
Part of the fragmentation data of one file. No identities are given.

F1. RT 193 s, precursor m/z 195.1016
major, above 25% of base peak: 195.1017.
